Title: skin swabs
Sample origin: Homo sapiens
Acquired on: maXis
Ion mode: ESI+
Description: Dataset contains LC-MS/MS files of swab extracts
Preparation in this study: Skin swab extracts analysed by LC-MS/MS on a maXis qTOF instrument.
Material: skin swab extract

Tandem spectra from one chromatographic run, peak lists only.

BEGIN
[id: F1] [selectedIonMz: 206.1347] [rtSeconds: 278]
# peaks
95.047;4.8
102.052;5.6
170.115;14.7
177.161;3.9
188.122;9.0
206.138;100.0
END

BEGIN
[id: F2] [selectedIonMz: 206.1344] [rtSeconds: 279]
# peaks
102.056;5.6
102.095;6.0
107.084;4.1
121.103;5.7
132.040;4.0
170.118;6.4
188.126;15.3
206.137;100.0
END

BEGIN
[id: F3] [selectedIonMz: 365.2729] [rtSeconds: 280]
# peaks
139.072;64.7
167.105;61.1
199.146;100.0
236.035;59.9
241.192;82.6
258.123;59.3
263.160;70.1
275.197;59.9
287.212;92.8
301.163;59.3
331.246;92.2
347.173;65.9
351.221;73.6
363.305;86.2
END

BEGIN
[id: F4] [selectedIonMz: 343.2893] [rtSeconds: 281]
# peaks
123.116;1.3
139.110;1.3
146.083;1.3
183.180;1.1
226.214;2.4
228.192;1.2
240.231;100.0
240.281;1.6
241.235;10.0
242.236;3.2
268.205;1.1
299.243;1.3
301.176;1.6
343.293;22.3
END

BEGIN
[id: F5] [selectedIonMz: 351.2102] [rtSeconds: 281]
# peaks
107.085;21.8
109.066;13.8
139.109;15.3
157.101;16.5
165.126;21.7
167.108;20.7
243.210;31.4
287.198;64.6
289.216;66.8
306.204;17.7
317.204;20.7
333.207;100.0
335.216;35.0
349.199;38.3
END

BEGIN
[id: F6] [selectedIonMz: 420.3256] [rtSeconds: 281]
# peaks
97.101;59.5
133.104;58.3
145.125;50.3
146.079;68.7
151.120;45.4
187.151;48.4
223.079;48.4
252.142;100.0
270.234;75.4
273.218;53.4
315.045;63.2
359.208;54.0
391.172;66.8
414.267;50.3
END

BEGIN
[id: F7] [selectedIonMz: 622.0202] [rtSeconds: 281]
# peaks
89.059;17.4
133.086;22.2
144.074;14.6
177.111;28.4
193.049;100.0
206.057;14.1
237.074;13.9
244.152;13.8
331.947;18.4
369.157;22.2
393.217;17.5
477.994;13.7
540.002;19.1
610.269;13.2
END

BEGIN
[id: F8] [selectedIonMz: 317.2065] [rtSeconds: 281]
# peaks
102.053;10.7
115.041;8.0
133.100;9.9
160.114;8.3
179.109;12.6
212.125;8.4
215.135;11.8
225.171;8.6
229.155;9.5
259.162;7.6
271.206;37.4
273.220;15.2
315.194;8.4
317.211;100.0
END

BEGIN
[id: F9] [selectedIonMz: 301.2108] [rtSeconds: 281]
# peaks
95.088;2.3
107.087;1.8
133.103;1.5
169.103;1.3
183.169;3.1
185.131;2.4
186.134;1.5
198.187;1.3
240.231;100.0
241.236;10.2
242.756;1.2
255.211;4.3
265.150;1.4
301.214;8.3
END

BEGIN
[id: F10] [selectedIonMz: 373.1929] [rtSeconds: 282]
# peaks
171.134;58.8
181.130;50.6
189.108;50.6
227.143;44.7
241.195;34.7
295.174;47.7
315.101;41.8
332.275;47.1
333.132;94.1
341.395;45.9
356.178;35.3
361.122;46.5
371.186;40.0
371.241;100.0
END

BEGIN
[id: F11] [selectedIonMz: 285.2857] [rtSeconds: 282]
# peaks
123.106;1.7
165.088;1.5
181.097;1.4
185.131;1.5
213.165;1.4
240.231;80.3
240.269;1.2
241.191;2.1
241.235;8.9
245.074;3.4
245.144;1.4
267.198;1.4
269.206;1.0
285.289;100.0
END

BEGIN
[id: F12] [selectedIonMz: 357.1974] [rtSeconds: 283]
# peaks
133.102;6.5
151.109;7.8
175.104;6.5
181.124;6.6
226.211;5.4
247.081;8.2
271.106;10.5
274.222;7.4
297.246;7.3
311.141;7.1
315.085;6.8
323.222;6.0
341.230;7.3
357.202;100.0
END

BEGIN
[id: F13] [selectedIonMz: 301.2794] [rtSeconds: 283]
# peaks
133.100;1.8
171.114;1.2
183.176;1.4
240.230;100.0
241.234;11.9
242.240;1.3
257.189;1.3
END

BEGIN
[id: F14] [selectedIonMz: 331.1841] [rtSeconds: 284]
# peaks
133.064;14.5
137.098;16.2
175.110;13.2
201.127;13.6
204.115;17.0
225.129;13.4
243.168;18.8
257.190;49.4
270.238;24.1
285.185;100.0
286.188;26.0
287.208;15.9
313.183;20.3
315.189;24.1
END

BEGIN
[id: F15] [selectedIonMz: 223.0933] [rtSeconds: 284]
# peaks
141.958;19.3
149.023;40.2
150.022;10.9
177.054;100.0
200.977;12.0
205.102;10.2
END

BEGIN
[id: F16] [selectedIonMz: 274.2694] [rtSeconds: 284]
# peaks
93.075;14.2
107.082;10.7
155.020;10.3
155.039;10.2
201.097;14.7
212.237;10.3
218.123;10.6
220.143;9.4
225.171;7.7
255.016;10.0
255.208;31.4
256.270;8.2
257.177;6.3
274.272;100.0
END

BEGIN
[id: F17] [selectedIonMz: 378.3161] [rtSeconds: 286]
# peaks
89.058;7.8
117.091;10.6
199.189;8.2
213.095;12.7
242.249;11.2
252.164;9.4
256.273;7.9
271.160;11.0
293.174;8.3
316.247;8.2
334.306;8.3
339.151;8.6
376.306;12.4
378.319;100.0
END

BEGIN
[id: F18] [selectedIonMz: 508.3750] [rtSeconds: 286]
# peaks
101.063;100.0
147.098;49.1
163.075;49.7
177.109;47.4
206.053;51.4
213.237;49.7
225.185;49.1
268.226;51.4
347.697;71.7
351.235;50.8
462.379;47.4
490.298;64.9
492.354;97.7
505.318;57.6
END

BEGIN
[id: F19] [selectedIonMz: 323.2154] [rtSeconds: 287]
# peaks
121.101;7.5
141.096;5.8
159.120;8.4
173.132;100.0
174.135;17.4
185.131;9.0
237.147;12.9
241.194;28.1
259.205;89.7
260.209;31.5
277.215;18.7
287.198;31.2
305.211;40.7
306.209;5.4
END

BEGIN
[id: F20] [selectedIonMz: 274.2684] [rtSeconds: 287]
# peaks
145.068;14.0
201.120;20.6
212.235;100.0
213.202;19.1
213.244;9.0
239.138;19.5
255.215;26.1
END

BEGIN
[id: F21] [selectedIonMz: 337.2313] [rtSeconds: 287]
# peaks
109.100;24.4
147.119;26.3
193.121;38.1
205.156;22.8
245.229;34.3
255.211;41.5
273.222;62.2
290.217;19.8
291.231;94.6
301.217;95.5
317.211;46.6
319.225;100.0
335.221;44.5
337.231;27.1
END

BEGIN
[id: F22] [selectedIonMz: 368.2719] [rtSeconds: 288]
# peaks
101.060;17.2
107.080;13.3
131.070;12.8
167.108;30.3
213.071;12.8
227.185;14.6
259.217;21.5
261.141;13.7
296.707;15.2
305.210;18.4
321.196;22.3
323.217;100.0
326.014;14.6
349.194;29.4
END

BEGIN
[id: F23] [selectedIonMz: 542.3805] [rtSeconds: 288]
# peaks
87.043;40.4
117.090;58.8
149.022;50.4
175.129;55.0
207.109;46.9
225.181;79.2
241.183;48.1
301.211;64.2
337.229;38.8
345.208;46.1
411.814;44.2
457.544;50.0
525.367;48.9
542.386;100.0
END

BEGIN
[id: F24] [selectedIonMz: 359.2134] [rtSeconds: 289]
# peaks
201.156;3.7
223.106;3.6
265.161;3.9
273.222;4.6
286.112;2.8
297.215;5.7
319.221;4.5
323.186;3.3
339.217;4.9
340.190;3.1
341.206;15.0
342.214;5.9
357.209;9.5
359.219;100.0
END

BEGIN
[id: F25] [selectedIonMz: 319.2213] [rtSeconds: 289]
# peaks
173.133;7.0
191.142;7.5
193.122;12.3
195.101;6.7
199.146;15.6
213.158;6.1
255.211;31.2
256.211;10.2
273.220;92.6
274.223;14.0
301.220;24.7
302.221;7.1
317.209;20.0
319.224;100.0
END

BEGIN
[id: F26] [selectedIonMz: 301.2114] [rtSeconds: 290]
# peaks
157.100;27.3
171.110;22.0
182.118;30.4
199.147;42.6
220.110;23.6
240.233;52.8
243.132;20.2
255.188;23.9
255.211;27.3
257.190;67.1
283.169;22.0
285.177;40.7
299.270;27.3
301.216;100.0
END

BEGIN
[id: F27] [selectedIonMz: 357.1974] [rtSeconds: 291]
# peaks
81.071;89.0
151.148;100.0
187.148;70.0
240.234;71.0
275.184;72.0
292.227;77.0
296.105;68.0
301.114;92.0
314.265;70.0
317.177;76.0
323.203;77.0
339.190;86.0
339.221;73.0
341.206;70.0
END

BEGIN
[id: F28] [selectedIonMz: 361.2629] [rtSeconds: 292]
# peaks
109.100;3.8
185.128;2.8
197.130;3.4
226.215;100.0
227.219;13.8
241.151;2.8
299.158;3.2
313.275;3.7
319.181;4.3
319.229;3.2
328.054;3.8
359.214;3.8
359.285;4.5
361.261;21.9
END

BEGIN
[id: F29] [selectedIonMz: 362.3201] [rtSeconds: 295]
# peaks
129.091;2.3
168.067;2.5
183.171;3.4
210.184;3.2
212.237;39.9
226.236;1.9
254.211;4.4
261.116;1.9
285.177;2.4
299.201;1.8
319.232;2.1
321.236;2.3
347.174;3.4
362.325;100.0
END

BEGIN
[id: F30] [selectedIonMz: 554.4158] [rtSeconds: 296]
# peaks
89.059;11.0
101.059;7.3
110.043;9.0
133.085;14.4
149.014;7.6
206.058;7.8
220.103;8.8
259.194;7.1
286.179;8.7
300.102;8.1
415.235;7.4
552.315;14.6
552.415;20.0
554.423;100.0
END
